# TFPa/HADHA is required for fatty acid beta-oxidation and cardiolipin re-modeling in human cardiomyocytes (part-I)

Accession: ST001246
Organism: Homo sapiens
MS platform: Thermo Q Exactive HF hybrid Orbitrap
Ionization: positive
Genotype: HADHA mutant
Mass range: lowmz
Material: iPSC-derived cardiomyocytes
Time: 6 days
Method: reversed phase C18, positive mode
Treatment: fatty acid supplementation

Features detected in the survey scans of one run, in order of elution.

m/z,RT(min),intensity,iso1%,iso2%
601.5191,9.48,1.7e6,41,11
149.0164,9.48,2.3e5,-,-
946.7838,9.48,1.8e5,95,-
818.7234,9.49,4.0e5,58,-
895.7578,9.49,2.3e5,-,-
369.3517,9.49,1.8e5,33,-
948.7964,9.49,1.7e5,-,-
279.1771,9.50,3.2e5,-,-
599.5032,9.50,2.6e5,57,-
825.8165,9.50,1.7e5,-,-
415.2116,9.50,1.7e5,-,-
149.0307,9.50,2.0e5,-,-
922.7778,9.50,1.8e5,35,-
214.9524,9.50,1.6e5,-,-
135.0838,9.51,5.1e5,-,-
894.7560,9.51,3.5e5,-,-
663.4536,9.52,1.9e5,54,-
920.7703,9.53,3.4e5,81,-
196.1592,9.53,1.8e5,-,-
353.2519,9.53,2.6e5,-,-
862.7064,9.53,1.6e5,-,-
925.7252,9.55,2.7e5,-,-
301.1946,9.55,2.1e5,-,-
214.0707,9.55,3.1e5,-,-
214.1159,9.55,1.6e5,-,-
926.7278,9.58,1.6e5,-,-
435.3218,9.59,3.2e5,-,-
214.0327,9.60,2.5e5,-,-
196.1795,9.60,1.8e5,-,-
213.2322,9.60,1.7e5,-,-
217.9665,9.60,1.6e5,-,-
226.9514,9.61,9.9e5,-,-
135.0838,9.61,5.9e5,-,-
149.0188,9.61,5.1e5,-,-
687.6054,9.61,2.2e5,-,-
196.1613,9.61,1.6e5,-,-
409.3830,9.62,5.7e5,38,-
654.6394,9.62,1.9e5,-,-
899.7090,9.62,1.8e5,66,-
713.6207,9.63,3.6e5,48,-
688.6068,9.63,2.1e5,22,-
825.8158,9.63,1.7e5,-,-
797.7851,9.63,2.9e5,68,-
213.2294,9.64,1.7e5,-,-
130.1534,9.66,2.5e5,-,-
142.0040,9.66,2.5e5,-,-
414.2696,9.68,7.5e5,-,-
317.1149,9.68,6.8e5,-,-
691.4181,9.68,2.3e5,-,-
537.3948,9.68,1.9e5,-,-
210.0843,9.68,1.6e5,-,-
823.6785,9.68,2.1e5,-,-
429.2403,9.69,2.5e5,-,-
579.2929,9.70,3.2e5,-,-
130.1533,9.70,2.4e5,-,-
149.0163,9.70,2.0e5,-,-
213.2300,9.70,2.2e5,-,-
214.9545,9.70,2.0e5,-,-
214.0308,9.70,1.6e5,-,-
218.9199,9.72,2.8e5,-,-
946.7863,9.73,6.6e5,66,31
951.7413,9.73,6.1e5,59,-
977.7576,9.73,4.2e5,69,27
750.5580,9.73,2.3e5,-,-
288.9220,9.73,2.1e5,-,-
149.0298,9.73,1.9e5,-,-
352.8976,9.73,1.7e5,-,-
192.0736,9.73,1.5e5,-,-
972.8020,9.73,5.2e5,79,41
998.8155,9.73,1.9e5,85,-
196.1796,9.73,1.8e5,-,-
1003.7709,9.73,1.5e5,75,-
158.9641,9.74,2.2e5,-,-
844.7395,9.75,6.3e5,58,20
196.1592,9.75,2.0e5,-,-
214.0705,9.75,2.3e5,-,-
870.7548,9.77,1.1e6,-,-
849.6947,9.77,5.5e5,53,20
719.5739,9.77,2.4e5,51,-
714.6192,9.77,1.9e5,69,-
940.8310,9.78,1.5e5,-,-
875.7103,9.79,8.4e5,55,20
135.0838,9.79,5.5e5,-,-
149.0303,9.79,2.2e5,-,-
871.7582,9.79,6.7e5,-,-
206.8939,9.79,1.9e5,-,-
210.3121,9.79,1.6e5,-,-
142.9965,9.80,1.9e5,-,-
214.0304,9.80,1.7e5,-,-
214.1450,9.80,1.6e5,-,-
214.1158,9.81,1.8e5,-,-
601.5188,9.81,1.7e5,-,-
774.6656,9.81,1.6e5,-,-
768.7075,9.82,5.1e5,60,12
214.0668,9.83,2.3e5,-,-
213.2298,9.83,2.2e5,-,-
196.1589,9.83,2.2e5,-,-
864.8008,9.83,2.0e5,-,-
214.9548,9.83,1.9e5,-,-
303.1470,9.83,2.7e5,-,-
